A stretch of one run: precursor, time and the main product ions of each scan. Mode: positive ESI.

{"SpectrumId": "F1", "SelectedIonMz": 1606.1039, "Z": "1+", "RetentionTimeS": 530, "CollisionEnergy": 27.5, "peak_list": {"124.9995": 8, "144.4277": 5, "180.0131": 5, "184.0739": 100, "218.5198": 5, "246.5140": 5, "305.7911": 5, "313.7596": 6, "650.4588": 7, "1600.3357": 9}}

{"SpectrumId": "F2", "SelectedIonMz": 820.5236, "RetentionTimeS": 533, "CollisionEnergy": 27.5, "peak_list": {"86.0967": 7, "91.9515": 7, "162.9561": 5, "184.0740": 100}}

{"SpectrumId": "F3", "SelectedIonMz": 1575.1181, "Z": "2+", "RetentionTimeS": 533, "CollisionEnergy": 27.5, "peak_list": {"526.3319": 18, "599.5015": 8, "621.4868": 100, "622.4904": 40, "745.4803": 50, "746.4834": 22, "782.5705": 29, "783.5770": 13, "804.5528": 67, "805.5565": 32}}

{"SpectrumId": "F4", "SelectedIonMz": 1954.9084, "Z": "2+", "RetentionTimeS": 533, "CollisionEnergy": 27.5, "peak_list": {"621.4924": 7, "782.5724": 100, "783.5746": 42, "784.5793": 11, "796.5953": 4, "804.5529": 5, "805.5622": 4, "1564.1381": 13, "1565.1340": 14, "1566.1462": 6}}

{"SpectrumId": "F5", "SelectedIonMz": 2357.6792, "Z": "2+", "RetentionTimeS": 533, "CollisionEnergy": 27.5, "peak_list": {"599.5099": 6, "621.4870": 80, "622.4882": 27, "745.4798": 54, "746.4840": 16, "782.5702": 25, "783.5797": 11, "804.5529": 100, "805.5585": 27, "1586.1094": 11}}

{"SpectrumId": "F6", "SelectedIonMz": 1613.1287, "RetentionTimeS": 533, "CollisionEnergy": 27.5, "peak_list": {"146.9823": 66, "184.0741": 51, "621.4871": 100, "622.4921": 57, "647.5035": 81, "648.5098": 51, "745.4803": 27, "771.5038": 29, "830.5804": 25, "831.5696": 24}}

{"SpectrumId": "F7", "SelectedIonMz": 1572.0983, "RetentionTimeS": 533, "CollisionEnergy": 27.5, "peak_list": {"124.9999": 2, "184.0740": 100, "647.5070": 5, "782.5669": 3}}

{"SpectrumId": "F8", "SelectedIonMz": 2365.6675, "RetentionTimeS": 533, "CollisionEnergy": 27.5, "peak_list": {"184.0739": 100, "185.0775": 8, "198.0896": 7, "526.3315": 5, "621.4868": 22, "622.4927": 10, "745.4815": 11, "782.5680": 5, "804.5538": 11, "1688.3801": 5}}

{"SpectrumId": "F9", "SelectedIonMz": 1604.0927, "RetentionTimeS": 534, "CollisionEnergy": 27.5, "peak_list": {"172.8966": 6, "184.0741": 100, "198.0881": 7, "478.3308": 10, "621.4897": 20, "647.5020": 10, "745.4829": 12, "850.6855": 10, "1071.4546": 12, "1480.6240": 11}}

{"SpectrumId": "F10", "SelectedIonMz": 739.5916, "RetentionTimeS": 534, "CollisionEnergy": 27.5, "peak_list": {"86.0968": 4, "184.0739": 100, "185.0774": 13}}

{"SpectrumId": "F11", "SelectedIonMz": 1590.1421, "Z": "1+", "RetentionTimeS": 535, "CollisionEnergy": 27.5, "peak_list": {"125.0002": 3, "184.0740": 100, "782.5707": 2, "808.5853": 2}}

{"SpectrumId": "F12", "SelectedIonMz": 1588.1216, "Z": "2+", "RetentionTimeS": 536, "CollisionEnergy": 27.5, "peak_list": {"621.4877": 100, "622.4908": 86, "623.4949": 28, "745.4803": 60, "746.4841": 48, "747.4865": 24, "782.5710": 23, "804.5541": 61, "805.5571": 56, "806.5650": 38}}

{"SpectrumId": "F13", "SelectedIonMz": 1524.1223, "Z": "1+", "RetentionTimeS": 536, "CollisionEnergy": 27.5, "peak_list": {"125.0002": 4, "184.0739": 100, "185.0775": 6}}

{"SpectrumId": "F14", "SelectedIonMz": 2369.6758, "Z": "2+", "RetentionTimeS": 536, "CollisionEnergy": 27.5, "peak_list": {"599.5035": 7, "621.4868": 98, "622.4915": 37, "745.4805": 70, "746.4844": 26, "747.4932": 7, "804.5541": 100, "805.5583": 48, "806.5583": 9, "830.5732": 6}}

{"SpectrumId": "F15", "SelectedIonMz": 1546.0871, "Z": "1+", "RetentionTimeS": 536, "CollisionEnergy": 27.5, "peak_list": {"146.9817": 5, "184.0739": 100, "185.0777": 6, "621.4880": 20, "622.4896": 12, "745.4813": 5, "746.4845": 6, "782.5701": 3, "804.5546": 4, "805.5589": 4}}

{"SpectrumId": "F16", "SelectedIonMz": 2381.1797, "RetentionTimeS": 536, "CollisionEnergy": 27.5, "peak_list": {"184.0739": 58, "198.0896": 13, "621.4874": 100, "622.4898": 21, "647.5033": 25, "745.4784": 47, "746.4869": 8, "771.4988": 8, "804.5540": 42, "805.5568": 14}}

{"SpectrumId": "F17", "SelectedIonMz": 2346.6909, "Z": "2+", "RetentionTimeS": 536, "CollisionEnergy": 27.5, "peak_list": {"621.4888": 15, "745.4837": 15, "782.5727": 100, "783.5803": 28, "804.5540": 35, "805.5630": 13, "1276.1475": 9, "1620.6610": 10, "2871.4624": 11, "3085.8145": 12}}

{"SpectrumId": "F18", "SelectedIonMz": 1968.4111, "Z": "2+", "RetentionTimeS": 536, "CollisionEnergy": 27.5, "peak_list": {"621.4883": 88, "622.4911": 47, "623.4960": 16, "745.4822": 53, "746.4857": 34, "782.5724": 100, "783.5744": 29, "804.5533": 83, "805.5612": 50, "808.5945": 19}}

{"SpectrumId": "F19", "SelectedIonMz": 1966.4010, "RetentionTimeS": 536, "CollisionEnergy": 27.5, "peak_list": {"146.9823": 14, "184.0739": 100, "198.0890": 9, "621.4869": 69, "622.4907": 13, "647.5097": 6, "745.4807": 30, "746.4888": 9, "804.5516": 34, "805.5600": 9}}

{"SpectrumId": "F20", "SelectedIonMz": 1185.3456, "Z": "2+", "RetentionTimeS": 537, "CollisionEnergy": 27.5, "peak_list": {"163.8541": 10, "184.0738": 100, "242.6512": 12, "289.4936": 15, "376.4851": 14, "621.4846": 26, "622.4895": 26, "745.4771": 17, "796.3513": 19}}

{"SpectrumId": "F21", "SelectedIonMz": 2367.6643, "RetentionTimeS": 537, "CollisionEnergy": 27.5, "peak_list": {"184.0739": 100, "621.4867": 73, "622.4935": 12, "647.5091": 12, "704.2917": 7, "745.4736": 33, "804.5467": 31, "1237.4463": 7, "2081.3821": 9, "2121.7368": 8}}

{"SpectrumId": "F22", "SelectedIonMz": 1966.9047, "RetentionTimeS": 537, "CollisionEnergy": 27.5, "peak_list": {"146.9821": 12, "184.0739": 100, "198.0895": 7, "599.5066": 8, "621.4868": 62, "622.4897": 22, "745.4808": 26, "746.4763": 11, "804.5555": 23, "805.5659": 9}}

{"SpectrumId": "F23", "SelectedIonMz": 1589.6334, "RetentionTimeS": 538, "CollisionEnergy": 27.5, "peak_list": {"124.9999": 3, "146.9821": 5, "184.0739": 100, "198.0901": 2, "597.4898": 2, "621.4847": 4, "622.4929": 3, "647.5029": 5, "648.5102": 3, "782.5770": 3}}

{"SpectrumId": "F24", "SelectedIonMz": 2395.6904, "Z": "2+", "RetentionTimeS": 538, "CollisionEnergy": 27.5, "peak_list": {"621.4869": 97, "622.4910": 39, "647.5024": 70, "745.4808": 66, "746.4787": 29, "771.4955": 61, "804.5541": 100, "805.5583": 43, "830.5693": 75, "831.5713": 29}}

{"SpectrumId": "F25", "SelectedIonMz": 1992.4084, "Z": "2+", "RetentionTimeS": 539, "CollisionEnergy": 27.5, "peak_list": {"621.4874": 100, "622.4900": 50, "647.5031": 96, "648.5051": 39, "745.4809": 70, "771.4977": 47, "780.5501": 42, "804.5551": 92, "805.5557": 40, "830.5692": 75}}

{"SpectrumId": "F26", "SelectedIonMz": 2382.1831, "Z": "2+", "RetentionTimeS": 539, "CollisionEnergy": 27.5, "peak_list": {"597.4899": 25, "621.4883": 93, "622.4915": 23, "647.5021": 58, "745.4813": 69, "771.4965": 35, "780.5538": 39, "804.5527": 100, "805.5551": 32, "830.5709": 66}}

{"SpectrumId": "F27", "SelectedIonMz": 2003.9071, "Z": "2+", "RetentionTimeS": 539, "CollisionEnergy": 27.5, "peak_list": {"621.4858": 100, "622.4935": 18, "647.5038": 85, "648.5086": 20, "745.4844": 55, "771.4930": 50, "780.5558": 19, "804.5545": 90, "805.5564": 21, "830.5697": 70}}

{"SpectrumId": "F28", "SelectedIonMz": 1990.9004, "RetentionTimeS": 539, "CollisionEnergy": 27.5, "peak_list": {"146.9824": 31, "184.0740": 50, "198.0901": 23, "597.4939": 20, "621.4885": 100, "622.4916": 20, "647.5039": 54, "745.4776": 45, "771.4991": 24, "804.5560": 37}}

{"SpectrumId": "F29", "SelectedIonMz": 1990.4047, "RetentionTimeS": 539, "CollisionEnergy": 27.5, "peak_list": {"146.9816": 38, "184.0736": 100, "507.5817": 24, "546.9903": 23, "621.4894": 79, "622.4897": 28, "647.5066": 38, "721.4812": 21, "745.4847": 36, "804.5515": 41}}

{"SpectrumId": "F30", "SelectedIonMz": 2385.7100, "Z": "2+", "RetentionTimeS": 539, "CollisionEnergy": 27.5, "peak_list": {"597.4882": 47, "621.4875": 69, "647.5037": 93, "648.5068": 57, "771.4980": 56, "780.5544": 78, "781.5602": 51, "804.5561": 71, "830.5706": 100, "831.5800": 59}}

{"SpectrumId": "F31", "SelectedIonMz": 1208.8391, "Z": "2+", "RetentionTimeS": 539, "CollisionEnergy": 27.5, "peak_list": {"166.8500": 17, "213.4256": 17, "240.4881": 19, "357.5626": 21, "621.4931": 100, "647.5063": 43, "745.4839": 51, "980.9000": 30}}

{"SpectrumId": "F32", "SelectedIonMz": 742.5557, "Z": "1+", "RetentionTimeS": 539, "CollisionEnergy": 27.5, "peak_list": {"86.0966": 3, "91.9494": 13, "184.0739": 100, "426.7915": 2}}

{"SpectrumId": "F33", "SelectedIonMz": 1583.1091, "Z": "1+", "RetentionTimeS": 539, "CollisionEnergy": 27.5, "peak_list": {"184.0739": 100, "255.7160": 6, "256.3683": 6, "309.0563": 7, "355.7034": 6, "507.5561": 9, "507.6321": 6, "741.9921": 8, "762.1699": 9, "1579.8832": 9}}

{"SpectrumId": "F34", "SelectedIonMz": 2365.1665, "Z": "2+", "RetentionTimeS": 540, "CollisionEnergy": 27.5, "peak_list": {"597.4867": 75, "598.4930": 48, "647.5147": 33, "721.4877": 40, "780.5575": 100, "804.5535": 48, "830.5659": 55, "1090.6516": 37, "1470.3116": 33, "1553.8219": 33}}

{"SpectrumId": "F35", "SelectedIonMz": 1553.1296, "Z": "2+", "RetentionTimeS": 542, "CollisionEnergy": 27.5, "peak_list": {"575.5073": 27, "597.4862": 100, "598.4911": 30, "647.5052": 33, "721.4789": 81, "758.5709": 41, "759.5770": 24, "780.5555": 92, "781.5538": 37, "782.5580": 27}}

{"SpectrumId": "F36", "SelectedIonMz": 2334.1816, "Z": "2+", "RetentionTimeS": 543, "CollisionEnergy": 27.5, "peak_list": {"575.5042": 21, "597.4928": 67, "621.4883": 25, "647.4987": 18, "721.4808": 49, "780.5548": 100, "781.5573": 36, "804.5502": 27, "830.5714": 27, "2919.2949": 18}}

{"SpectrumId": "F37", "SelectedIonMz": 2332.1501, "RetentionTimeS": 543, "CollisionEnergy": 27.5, "peak_list": {"161.9203": 18, "183.2118": 18, "184.0733": 100, "208.3631": 20, "217.1172": 17, "271.3338": 17, "303.9221": 20, "379.4028": 20, "2026.1687": 29}}

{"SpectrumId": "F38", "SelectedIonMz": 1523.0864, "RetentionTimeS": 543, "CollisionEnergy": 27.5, "peak_list": {"128.6774": 6, "184.0739": 100, "185.0777": 20, "186.0780": 10, "199.7663": 6, "449.9799": 7, "560.3634": 6, "716.9037": 6, "951.0173": 6, "1134.8440": 6}}

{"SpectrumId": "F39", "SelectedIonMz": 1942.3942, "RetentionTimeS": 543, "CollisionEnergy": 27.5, "peak_list": {"146.9823": 51, "184.0738": 67, "198.0887": 17, "575.5041": 22, "597.4868": 100, "647.5057": 26, "721.4842": 69, "780.5558": 66, "781.5623": 22, "1467.9163": 18}}

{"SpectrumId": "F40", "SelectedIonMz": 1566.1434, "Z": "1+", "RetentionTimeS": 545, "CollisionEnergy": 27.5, "peak_list": {"125.0001": 2, "184.0740": 100, "758.5719": 2, "808.5866": 3}}

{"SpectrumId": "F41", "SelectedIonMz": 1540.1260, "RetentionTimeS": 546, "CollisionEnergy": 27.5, "peak_list": {"125.0002": 3, "146.9822": 4, "184.0740": 100, "198.0895": 2, "597.4880": 3, "598.4906": 3, "782.5698": 2}}

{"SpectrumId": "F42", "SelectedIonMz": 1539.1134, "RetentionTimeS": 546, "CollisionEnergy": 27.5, "peak_list": {"146.9822": 97, "184.0739": 41, "575.5056": 30, "576.5084": 16, "597.4873": 100, "598.4907": 54, "721.4802": 48, "722.4836": 31, "780.5541": 41, "781.5568": 31}}

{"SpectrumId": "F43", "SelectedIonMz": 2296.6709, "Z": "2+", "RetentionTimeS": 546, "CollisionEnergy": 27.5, "peak_list": {"575.5060": 12, "597.4874": 61, "598.4901": 10, "721.4805": 56, "722.4830": 11, "772.5859": 5, "780.5543": 100, "781.5574": 24, "1538.1117": 10, "1539.1252": 5}}

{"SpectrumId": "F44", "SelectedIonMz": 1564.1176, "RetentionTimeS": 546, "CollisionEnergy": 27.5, "peak_list": {"125.0000": 4, "146.9824": 7, "184.0740": 100, "575.5083": 3, "597.4873": 8, "598.4932": 2, "623.5046": 5, "721.4818": 6, "780.5532": 3, "806.5718": 3}}

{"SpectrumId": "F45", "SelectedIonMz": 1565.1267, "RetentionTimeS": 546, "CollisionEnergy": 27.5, "peak_list": {"124.9999": 3, "146.9821": 5, "184.0740": 100, "185.0775": 5, "198.0898": 3, "575.5071": 3, "597.4921": 3, "598.4942": 3, "623.5070": 3}}

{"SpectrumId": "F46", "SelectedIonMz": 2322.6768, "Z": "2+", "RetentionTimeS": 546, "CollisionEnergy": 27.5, "peak_list": {"575.5043": 17, "597.4882": 67, "598.4915": 25, "623.5040": 12, "721.4805": 68, "722.4788": 25, "780.5543": 100, "781.5581": 47, "806.5726": 10, "830.5740": 14}}

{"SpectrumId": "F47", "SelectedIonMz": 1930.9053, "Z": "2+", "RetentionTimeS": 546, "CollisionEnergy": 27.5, "peak_list": {"575.5075": 15, "597.4874": 76, "598.4932": 24, "623.5031": 18, "721.4790": 63, "722.4847": 25, "747.4985": 9, "780.5547": 100, "781.5567": 35, "806.5703": 14}}

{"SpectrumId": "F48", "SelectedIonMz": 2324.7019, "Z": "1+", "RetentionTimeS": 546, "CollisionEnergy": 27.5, "peak_list": {"184.0741": 100, "198.0896": 6, "575.5038": 5, "597.4898": 11, "598.4926": 11, "721.4823": 8, "722.4831": 7, "758.5684": 8, "780.5588": 9, "781.5604": 8}}

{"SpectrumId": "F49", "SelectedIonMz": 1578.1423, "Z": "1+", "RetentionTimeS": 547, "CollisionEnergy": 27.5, "peak_list": {"143.8668": 2, "184.0740": 100, "198.0904": 4, "277.8207": 3, "289.9865": 3, "814.9715": 4, "841.8809": 4}}

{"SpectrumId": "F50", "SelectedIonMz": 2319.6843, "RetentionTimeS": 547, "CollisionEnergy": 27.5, "peak_list": {"184.0744": 100, "198.0882": 15, "244.4935": 13, "502.3302": 39}}

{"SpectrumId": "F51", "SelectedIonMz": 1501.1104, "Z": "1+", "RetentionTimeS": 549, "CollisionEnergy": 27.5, "peak_list": {"114.2258": 4, "184.0740": 100, "185.0776": 5, "185.8589": 4, "378.3402": 4, "409.2379": 4, "416.4595": 4, "472.0182": 4, "1338.8252": 4, "1368.8187": 5}}

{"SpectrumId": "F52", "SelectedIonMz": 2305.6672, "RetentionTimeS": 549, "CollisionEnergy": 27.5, "peak_list": {"184.0740": 100, "198.0896": 18, "478.3271": 18, "575.5052": 34, "597.4884": 66, "598.4876": 23, "721.4821": 39, "722.4825": 17, "780.5557": 53, "781.5587": 17}}

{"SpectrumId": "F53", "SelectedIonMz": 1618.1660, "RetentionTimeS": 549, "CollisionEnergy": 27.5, "peak_list": {"125.0000": 4, "137.8409": 4, "158.5145": 3, "183.1446": 4, "184.0740": 100, "204.5891": 4, "235.9274": 5, "793.8107": 7, "1510.2906": 8}}

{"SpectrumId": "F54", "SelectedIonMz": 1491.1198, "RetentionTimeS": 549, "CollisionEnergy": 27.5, "peak_list": {"125.0000": 4, "184.0739": 100, "185.0773": 7, "677.0595": 4, "724.5546": 4}}

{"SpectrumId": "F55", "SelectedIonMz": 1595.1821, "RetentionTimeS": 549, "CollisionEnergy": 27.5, "peak_list": {"125.0002": 5, "184.0740": 100, "185.0775": 16, "186.0778": 5, "222.6311": 2, "250.1086": 3, "263.9307": 2, "364.7832": 2}}

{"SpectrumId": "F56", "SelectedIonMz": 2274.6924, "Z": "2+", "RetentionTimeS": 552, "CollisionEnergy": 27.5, "peak_list": {"351.2792": 4, "636.9917": 5, "680.1742": 5, "758.5722": 100, "759.5710": 25, "772.5888": 6, "845.6099": 5, "1068.8765": 6, "1516.1359": 28, "1517.1417": 15}}

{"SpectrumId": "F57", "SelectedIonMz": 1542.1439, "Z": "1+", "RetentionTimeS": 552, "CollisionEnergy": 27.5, "peak_list": {"125.0001": 3, "184.0740": 100}}

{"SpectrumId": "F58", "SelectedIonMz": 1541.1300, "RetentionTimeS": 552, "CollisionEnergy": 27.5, "peak_list": {"125.0002": 3, "146.9822": 4, "184.0739": 100, "185.0773": 4, "198.0895": 3, "502.3305": 2, "597.4867": 2}}

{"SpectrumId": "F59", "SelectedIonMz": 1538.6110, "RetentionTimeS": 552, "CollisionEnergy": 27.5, "peak_list": {"146.9822": 73, "198.0897": 7, "465.2392": 5, "575.5054": 29, "597.4872": 100, "598.4904": 14, "721.4803": 52, "722.4841": 8, "780.5540": 45, "781.5578": 8}}

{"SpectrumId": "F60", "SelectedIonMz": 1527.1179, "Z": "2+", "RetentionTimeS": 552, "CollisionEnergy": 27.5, "peak_list": {"478.3320": 32, "502.3307": 84, "575.5054": 32, "597.4886": 82, "598.4924": 34, "721.4807": 58, "722.4828": 31, "758.5735": 44, "780.5528": 100, "781.5571": 50}}

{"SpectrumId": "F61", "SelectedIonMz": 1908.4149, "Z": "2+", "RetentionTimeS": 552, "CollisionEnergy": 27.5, "peak_list": {"597.4885": 32, "598.4880": 19, "721.4831": 35, "722.4866": 18, "758.5709": 100, "759.5737": 24, "780.5549": 55, "781.5562": 32, "784.5887": 17, "1516.1364": 17}}

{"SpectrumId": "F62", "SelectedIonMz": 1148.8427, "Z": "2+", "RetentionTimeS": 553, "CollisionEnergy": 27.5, "peak_list": {"160.2514": 8, "184.0744": 100, "209.2323": 10, "385.6784": 12, "404.7500": 11, "428.0671": 14, "581.2440": 12, "597.4875": 22, "780.5550": 20, "1408.3175": 17}}

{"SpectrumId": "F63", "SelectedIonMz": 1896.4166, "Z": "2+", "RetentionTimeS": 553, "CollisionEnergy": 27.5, "peak_list": {"383.2212": 9, "692.5667": 10, "692.7074": 9, "758.5704": 100, "759.5759": 69, "760.5804": 13, "772.5829": 10, "1516.1472": 13, "1517.1161": 22, "2937.4648": 12}}

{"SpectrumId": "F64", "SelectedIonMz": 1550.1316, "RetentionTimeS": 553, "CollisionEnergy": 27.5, "peak_list": {"125.0002": 4, "146.9824": 5, "184.0739": 100, "185.0776": 9, "186.0792": 3, "198.0903": 4, "597.4872": 9, "621.4949": 3, "721.4842": 5, "780.5567": 3}}

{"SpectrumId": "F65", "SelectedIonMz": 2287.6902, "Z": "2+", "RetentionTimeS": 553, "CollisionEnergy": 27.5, "peak_list": {"597.4878": 48, "598.4879": 30, "721.4810": 44, "758.5716": 100, "759.5723": 38, "780.5551": 90, "781.5591": 30, "784.5930": 22, "2551.5850": 19, "3096.5955": 17}}

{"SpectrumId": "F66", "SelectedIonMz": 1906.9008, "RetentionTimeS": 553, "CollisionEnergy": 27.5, "peak_list": {"146.9817": 11, "184.0740": 100, "198.0902": 7, "502.3342": 8, "575.5074": 10, "597.4861": 25, "598.4950": 8, "721.4799": 18, "780.5541": 21, "781.5581": 8}}

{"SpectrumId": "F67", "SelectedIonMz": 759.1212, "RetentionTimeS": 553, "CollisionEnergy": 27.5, "peak_list": {"86.0967": 4, "184.0741": 100}}

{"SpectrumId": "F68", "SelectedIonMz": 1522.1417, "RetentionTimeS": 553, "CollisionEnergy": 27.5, "peak_list": {"125.0001": 4, "146.9821": 4, "184.0738": 100, "185.0775": 23, "186.0785": 10, "211.1961": 3, "219.9941": 3, "743.3585": 3, "782.5634": 3, "927.3910": 3}}

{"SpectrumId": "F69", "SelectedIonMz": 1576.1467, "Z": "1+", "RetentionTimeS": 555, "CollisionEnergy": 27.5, "peak_list": {"146.9821": 17, "184.0739": 100, "185.0770": 8, "198.0897": 4, "575.5063": 4, "597.4883": 21, "621.4834": 7, "623.5035": 14, "721.4831": 10, "780.5486": 9}}

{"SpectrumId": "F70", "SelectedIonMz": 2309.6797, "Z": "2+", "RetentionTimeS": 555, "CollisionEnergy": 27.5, "peak_list": {"575.5056": 11, "597.4872": 53, "598.4918": 16, "623.5018": 13, "721.4809": 57, "722.4816": 12, "747.4965": 12, "780.5541": 100, "781.5571": 25, "806.5684": 19}}

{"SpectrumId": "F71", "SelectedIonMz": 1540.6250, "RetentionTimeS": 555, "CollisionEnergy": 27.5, "peak_list": {"125.0002": 3, "146.9822": 10, "184.0739": 100, "198.0897": 4, "597.4866": 8, "598.4914": 6, "721.4797": 4, "722.4844": 3, "780.5538": 4, "782.5637": 3}}

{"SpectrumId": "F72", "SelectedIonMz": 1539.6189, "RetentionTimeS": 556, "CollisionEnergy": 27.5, "peak_list": {"146.9823": 85, "184.0740": 100, "575.5049": 19, "576.5079": 13, "597.4875": 73, "598.4908": 51, "721.4810": 36, "722.4831": 27, "780.5529": 31, "781.5570": 26}}

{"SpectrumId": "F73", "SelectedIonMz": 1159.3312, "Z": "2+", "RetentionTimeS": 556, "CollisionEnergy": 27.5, "peak_list": {"507.4921": 7, "575.5059": 23, "597.4874": 100, "597.5807": 6, "598.4918": 8, "721.4802": 76, "721.6001": 5, "722.4897": 7, "780.5538": 92, "781.5638": 7}}

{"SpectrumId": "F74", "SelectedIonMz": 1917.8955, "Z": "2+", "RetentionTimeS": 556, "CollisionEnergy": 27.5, "peak_list": {"575.5042": 14, "576.5098": 4, "597.4869": 73, "598.4882": 17, "721.4802": 62, "722.4830": 19, "772.5828": 5, "780.5540": 100, "781.5558": 33, "1538.1057": 5}}

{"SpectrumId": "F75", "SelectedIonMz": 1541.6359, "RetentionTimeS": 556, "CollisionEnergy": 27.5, "peak_list": {"125.0004": 2, "184.0740": 100, "198.0895": 2}}

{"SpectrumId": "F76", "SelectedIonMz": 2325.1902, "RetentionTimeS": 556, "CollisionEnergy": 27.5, "peak_list": {"184.0739": 84, "597.4882": 100, "598.4916": 63, "623.5025": 55, "721.4809": 59, "722.4812": 41, "747.4943": 34, "780.5530": 68, "781.5567": 48, "806.5684": 38}}

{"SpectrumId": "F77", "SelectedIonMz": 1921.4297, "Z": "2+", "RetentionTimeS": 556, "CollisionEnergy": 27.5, "peak_list": {"597.4877": 71, "598.4891": 31, "721.4836": 58, "722.4880": 23, "758.5722": 100, "759.5699": 31, "780.5538": 84, "781.5536": 51, "784.5883": 56, "806.5745": 25}}

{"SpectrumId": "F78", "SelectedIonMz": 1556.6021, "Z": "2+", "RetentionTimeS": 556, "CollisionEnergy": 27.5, "peak_list": {"502.3326": 100, "597.4890": 57, "598.4934": 27, "623.5057": 49, "721.4821": 43, "722.4876": 29, "780.5574": 53, "806.5753": 39, "1177.3107": 39, "1556.5906": 32}}

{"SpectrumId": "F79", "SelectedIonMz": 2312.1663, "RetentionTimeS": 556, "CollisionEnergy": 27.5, "peak_list": {"184.0739": 100, "198.0892": 23, "597.4881": 91, "598.4918": 42, "623.4982": 25, "721.4788": 56, "722.4832": 34, "780.5547": 74, "781.5568": 39, "806.5688": 20}}

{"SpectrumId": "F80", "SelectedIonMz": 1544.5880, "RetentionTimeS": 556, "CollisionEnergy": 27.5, "peak_list": {"125.0002": 3, "184.0740": 100, "185.0774": 11, "186.0783": 3}}

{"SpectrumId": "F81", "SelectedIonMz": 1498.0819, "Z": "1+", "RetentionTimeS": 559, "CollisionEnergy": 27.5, "peak_list": {"125.0006": 3, "184.0739": 100, "758.5709": 4}}

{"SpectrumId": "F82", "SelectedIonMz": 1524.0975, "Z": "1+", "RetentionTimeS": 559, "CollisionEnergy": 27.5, "peak_list": {"125.0000": 3, "184.0738": 100, "758.5684": 2}}

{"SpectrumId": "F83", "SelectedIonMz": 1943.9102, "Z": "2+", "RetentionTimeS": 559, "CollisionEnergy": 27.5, "peak_list": {"597.4871": 69, "598.4907": 19, "623.5023": 48, "721.4799": 60, "722.4826": 20, "747.4949": 36, "780.5538": 100, "781.5569": 30, "806.5692": 63, "807.5716": 19}}

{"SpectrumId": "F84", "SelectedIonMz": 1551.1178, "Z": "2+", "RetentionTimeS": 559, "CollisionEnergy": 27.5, "peak_list": {"575.5062": 17, "597.4880": 78, "601.5255": 9, "623.5012": 30, "721.4809": 68, "747.4986": 23, "780.5524": 100, "784.5899": 35, "785.5901": 29, "806.5635": 30}}

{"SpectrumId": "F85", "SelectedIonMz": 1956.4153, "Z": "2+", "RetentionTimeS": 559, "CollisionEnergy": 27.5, "peak_list": {"575.5078": 16, "597.4870": 57, "623.5032": 81, "624.5043": 18, "721.4811": 53, "747.4956": 61, "780.5532": 85, "781.5573": 22, "806.5693": 100, "807.5740": 24}}

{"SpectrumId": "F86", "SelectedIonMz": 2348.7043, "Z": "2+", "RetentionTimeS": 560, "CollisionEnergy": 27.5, "peak_list": {"597.4859": 37, "623.5020": 64, "624.5046": 18, "721.4816": 35, "747.4948": 56, "748.5027": 12, "780.5541": 65, "781.5567": 20, "806.5692": 100, "807.5699": 29}}

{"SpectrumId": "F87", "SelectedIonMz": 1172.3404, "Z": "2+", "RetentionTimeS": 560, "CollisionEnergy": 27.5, "peak_list": {"575.5042": 26, "597.4868": 100, "598.4911": 30, "623.5015": 55, "721.4789": 68, "722.4832": 27, "747.4944": 37, "780.5543": 86, "781.5555": 26, "806.5690": 35}}

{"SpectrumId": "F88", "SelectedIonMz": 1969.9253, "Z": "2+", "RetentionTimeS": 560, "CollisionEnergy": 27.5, "peak_list": {"597.4881": 29, "623.5023": 83, "624.5051": 28, "721.4796": 25, "747.4959": 62, "748.4952": 19, "780.5552": 37, "781.5560": 18, "806.5690": 100, "807.5694": 37}}

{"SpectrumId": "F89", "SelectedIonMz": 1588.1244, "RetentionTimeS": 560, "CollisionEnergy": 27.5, "peak_list": {"146.9822": 100, "184.0740": 63, "597.4890": 54, "621.4892": 65, "623.5050": 76, "647.5098": 46, "721.4757": 29, "747.4968": 36, "780.5526": 34, "806.5789": 22}}

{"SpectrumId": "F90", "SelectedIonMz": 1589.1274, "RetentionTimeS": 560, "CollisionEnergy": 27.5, "peak_list": {"146.9822": 100, "184.0743": 43, "597.4865": 53, "598.4951": 21, "621.4921": 46, "623.5009": 72, "624.5096": 31, "721.4855": 32, "747.5008": 24, "806.5767": 29}}

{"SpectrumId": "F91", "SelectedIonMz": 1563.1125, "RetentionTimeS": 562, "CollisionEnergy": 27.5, "peak_list": {"146.9824": 85, "184.0737": 45, "597.4883": 100, "598.4949": 24, "621.4899": 51, "622.4927": 26, "623.5050": 44, "721.4861": 40, "722.4897": 25, "780.5573": 47}}

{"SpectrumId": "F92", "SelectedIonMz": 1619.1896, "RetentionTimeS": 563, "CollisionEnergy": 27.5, "peak_list": {"146.9818": 10, "184.0739": 100, "597.4922": 8, "623.5023": 7, "624.5065": 5, "721.4821": 5, "747.4882": 7, "780.5531": 7, "806.5709": 5, "1257.5303": 5}}

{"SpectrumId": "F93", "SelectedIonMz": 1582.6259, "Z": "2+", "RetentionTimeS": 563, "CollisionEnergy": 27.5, "peak_list": {"597.4919": 93, "623.4971": 98, "624.5081": 58, "659.5012": 48, "721.4830": 72, "747.4913": 47, "780.5496": 100, "781.5517": 44, "806.5714": 74, "807.5697": 60}}

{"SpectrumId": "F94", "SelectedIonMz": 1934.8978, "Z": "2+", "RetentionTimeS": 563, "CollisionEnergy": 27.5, "peak_list": {"597.4896": 58, "623.5046": 44, "721.4799": 62, "747.4987": 23, "758.5789": 33, "780.5535": 100, "781.5616": 31, "782.5659": 21, "784.5887": 37, "806.5652": 61}}

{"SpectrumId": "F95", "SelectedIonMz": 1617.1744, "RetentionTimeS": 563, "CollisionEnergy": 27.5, "peak_list": {"146.9815": 32, "184.0738": 100, "262.2548": 8, "545.7711": 8, "597.4882": 17, "623.5072": 13, "659.5081": 8, "747.5050": 9, "780.5513": 17, "845.8201": 10}}

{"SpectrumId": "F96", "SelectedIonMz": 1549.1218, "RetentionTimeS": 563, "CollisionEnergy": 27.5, "peak_list": {"146.9821": 16, "184.0739": 100, "258.5686": 6, "285.2467": 5, "312.7933": 6, "439.0706": 7, "597.4847": 13, "724.9913": 7, "919.2203": 9, "1258.5656": 8}}

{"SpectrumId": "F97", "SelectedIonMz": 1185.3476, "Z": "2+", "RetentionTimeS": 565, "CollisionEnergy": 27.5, "peak_list": {"597.4872": 46, "601.5215": 17, "623.5031": 100, "624.5085": 27, "721.4815": 29, "747.4949": 58, "748.4955": 16, "780.5549": 34, "806.5703": 62, "807.5720": 23}}

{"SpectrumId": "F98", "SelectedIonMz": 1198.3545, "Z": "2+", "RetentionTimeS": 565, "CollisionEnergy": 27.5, "peak_list": {"597.4892": 23, "601.5213": 18, "623.5020": 100, "624.5112": 18, "647.5007": 14, "702.5029": 12, "721.4872": 24, "747.4990": 66, "780.5488": 17, "806.5711": 80}}

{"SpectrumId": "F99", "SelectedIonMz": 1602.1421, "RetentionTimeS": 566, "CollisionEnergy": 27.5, "peak_list": {"146.9822": 56, "184.0739": 100, "597.4905": 18, "598.4921": 16, "623.5052": 32, "624.5143": 15, "635.5031": 19, "721.4761": 20, "806.5729": 26, "1300.4579": 14}}

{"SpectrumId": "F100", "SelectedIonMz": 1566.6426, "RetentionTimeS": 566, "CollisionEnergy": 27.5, "peak_list": {"146.9822": 19, "184.0739": 100, "597.4860": 10, "598.4929": 8, "623.5040": 10, "624.5036": 9, "721.4808": 5, "722.4802": 5, "748.5031": 5, "781.5590": 5}}

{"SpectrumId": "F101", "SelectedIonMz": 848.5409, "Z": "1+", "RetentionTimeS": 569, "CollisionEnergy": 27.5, "peak_list": {"86.0966": 34, "91.9471": 16, "91.9535": 39, "146.9823": 88, "184.0738": 100, "185.0769": 25, "575.5050": 28, "597.4882": 87, "721.4748": 31, "780.5474": 26}}

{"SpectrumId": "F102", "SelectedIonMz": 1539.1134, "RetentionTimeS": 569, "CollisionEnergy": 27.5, "peak_list": {"125.0002": 3, "146.9824": 4, "184.0739": 100, "185.0775": 10, "198.0898": 2, "597.4876": 2}}

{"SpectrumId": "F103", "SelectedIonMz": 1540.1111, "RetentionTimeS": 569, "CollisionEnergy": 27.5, "peak_list": {"125.0006": 3, "146.9823": 6, "184.0739": 100, "185.0774": 10, "186.0784": 4}}

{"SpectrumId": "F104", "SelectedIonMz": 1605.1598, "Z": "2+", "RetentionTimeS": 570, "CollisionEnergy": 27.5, "peak_list": {"576.5043": 46, "592.5391": 63, "637.3626": 46, "716.5248": 66, "775.6021": 100, "860.1566": 46, "1409.9119": 54, "1515.6262": 49, "2278.3467": 51}}

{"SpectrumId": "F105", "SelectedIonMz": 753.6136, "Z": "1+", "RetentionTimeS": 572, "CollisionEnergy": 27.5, "peak_list": {"86.0967": 4, "184.0741": 100}}

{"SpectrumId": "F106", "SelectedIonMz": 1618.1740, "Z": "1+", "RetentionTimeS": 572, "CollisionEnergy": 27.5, "peak_list": {"124.9997": 2, "184.0739": 100, "185.0766": 2, "1559.0009": 2}}

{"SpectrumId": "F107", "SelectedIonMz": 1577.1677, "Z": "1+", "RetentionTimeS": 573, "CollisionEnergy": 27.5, "peak_list": {"125.0001": 4, "184.0739": 100, "185.0774": 5, "198.0894": 2, "1213.6710": 2}}

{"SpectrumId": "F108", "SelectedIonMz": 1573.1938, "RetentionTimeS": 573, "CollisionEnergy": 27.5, "peak_list": {"124.9999": 3, "184.0739": 100, "185.0772": 7, "198.0896": 3, "308.4343": 2, "592.5359": 3, "820.6057": 3, "845.7052": 2, "1219.6703": 3, "1329.7170": 2}}

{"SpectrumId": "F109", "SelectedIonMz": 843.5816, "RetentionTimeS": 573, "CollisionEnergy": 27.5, "peak_list": {"86.0967": 8, "91.9490": 3, "146.9822": 14, "184.0739": 100, "185.0780": 9, "570.5489": 2, "592.5300": 7, "716.5262": 4, "775.5968": 4}}

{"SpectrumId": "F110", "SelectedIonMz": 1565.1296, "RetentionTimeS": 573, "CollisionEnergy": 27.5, "peak_list": {"125.0002": 3, "184.0739": 100, "185.0774": 9}}

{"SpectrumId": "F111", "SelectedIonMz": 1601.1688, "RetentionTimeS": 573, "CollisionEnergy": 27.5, "peak_list": {"146.9816": 4, "182.5394": 2, "184.0740": 100, "185.0774": 5, "226.2434": 3, "359.7049": 3, "458.7867": 4, "874.7697": 4}}

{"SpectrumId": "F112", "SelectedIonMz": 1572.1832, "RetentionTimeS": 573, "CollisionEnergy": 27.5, "peak_list": {"125.0000": 3, "184.0740": 100, "185.0780": 6, "186.0779": 2}}

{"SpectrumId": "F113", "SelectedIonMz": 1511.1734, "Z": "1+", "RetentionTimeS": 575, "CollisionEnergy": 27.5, "peak_list": {"125.0003": 3, "184.0740": 100, "753.6171": 3, "758.5768": 2}}

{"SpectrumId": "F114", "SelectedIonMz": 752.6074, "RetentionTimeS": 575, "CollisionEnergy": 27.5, "peak_list": {"86.0967": 4, "184.0741": 100}}

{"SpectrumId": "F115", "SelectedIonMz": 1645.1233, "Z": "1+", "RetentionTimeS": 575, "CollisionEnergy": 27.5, "peak_list": {"124.9996": 4, "184.0740": 100, "185.0775": 8}}

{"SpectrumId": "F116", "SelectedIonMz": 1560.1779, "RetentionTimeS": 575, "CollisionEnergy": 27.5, "peak_list": {"124.9999": 2, "146.9813": 4, "184.0739": 100, "592.5275": 3, "624.5098": 4, "775.5988": 3, "807.5766": 3, "808.5903": 2}}

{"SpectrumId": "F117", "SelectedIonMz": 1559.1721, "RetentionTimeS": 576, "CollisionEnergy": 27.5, "peak_list": {"146.9816": 11, "184.0739": 100, "423.8178": 5, "503.4991": 5, "592.5333": 8, "623.5059": 18, "747.5033": 7, "775.6031": 5, "806.5668": 8, "1009.7897": 4}}

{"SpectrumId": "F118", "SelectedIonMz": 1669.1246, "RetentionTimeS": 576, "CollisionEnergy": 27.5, "peak_list": {"184.0738": 100, "217.7097": 6, "310.7459": 8, "337.8154": 9, "560.2846": 10, "598.4916": 13, "1136.6875": 9}}

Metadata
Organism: Mus musculus
Mass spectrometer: Thermo Q Exactive Orbitrap
Run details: treatment: dimethyl fumarate; material: blood plasma; medium: control diet; sample source: Plasma; chromatography: Reversed phase; Thermo Acclaim C30 (150 x 2.1mm,3um); diet: ctrl
Title: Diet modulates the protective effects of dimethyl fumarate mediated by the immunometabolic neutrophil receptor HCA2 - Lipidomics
